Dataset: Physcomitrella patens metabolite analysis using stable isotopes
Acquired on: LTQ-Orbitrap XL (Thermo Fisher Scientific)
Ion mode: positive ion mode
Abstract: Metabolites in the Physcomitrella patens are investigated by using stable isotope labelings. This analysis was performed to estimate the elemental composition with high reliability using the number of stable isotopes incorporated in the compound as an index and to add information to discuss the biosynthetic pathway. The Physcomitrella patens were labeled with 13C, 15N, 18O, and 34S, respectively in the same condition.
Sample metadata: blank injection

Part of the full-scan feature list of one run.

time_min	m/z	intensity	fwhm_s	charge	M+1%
6.91	300.290	6.5e3	49	-	-
6.91	130.159	5.7e3	45	-	-
6.91	226.069	5.5e3	13	-	-
6.94	116.029	5.9e4	21	-	-
6.94	159.051	5.0e4	23	-	-
6.94	208.058	3.1e4	23	-	-
6.94	190.047	2.8e4	19	-	-
6.94	212.016	1.2e4	15	-	-
6.94	150.050	1.0e4	21	-	-
6.94	196.002	9.3e3	19	-	-
6.94	194.006	8.8e3	21	-	-
6.94	105.517	7.5e3	10	-	-
6.94	169.046	7.2e3	36	-	-
6.94	210.977	6.9e3	15	-	-
6.94	312.943	6.8e3	21	-	-
6.94	111.039	6.4e3	56	-	-
6.97	214.012	1.3e4	36	-	-
6.97	182.989	1.0e4	13	-	-
6.97	118.024	9.9e3	17	-	-
6.97	446.324	8.1e3	27	-	-
6.97	204.097	7.5e3	42	-	-
6.97	184.003	7.3e3	8	-	-
6.97	259.894	5.9e3	29	-	-
6.97	239.984	4.6e3	15	-	-
7.00	122.964	5.0e4	298	-	-
7.00	199.975	3.1e4	11	-	-
7.00	197.001	1.3e4	49	-	-
7.00	219.948	1.2e4	29	-	-
7.00	255.999	9.3e3	42	-	-
7.00	202.102	8.4e3	33	-	-
7.00	261.959	8.1e3	29	-	-
7.00	165.041	8.1e3	47	-	-
7.00	293.967	7.9e3	38	-	-
7.00	130.005	5.5e3	35	-	-
7.00	143.031	5.4e3	27	-	-
7.00	141.516	4.9e3	21	-	-
7.00	448.320	4.9e3	14	-	-
7.00	265.954	4.6e3	23	-	-
7.03	215.006	1.4e4	13	-	-
7.03	178.045	8.6e3	46	-	-
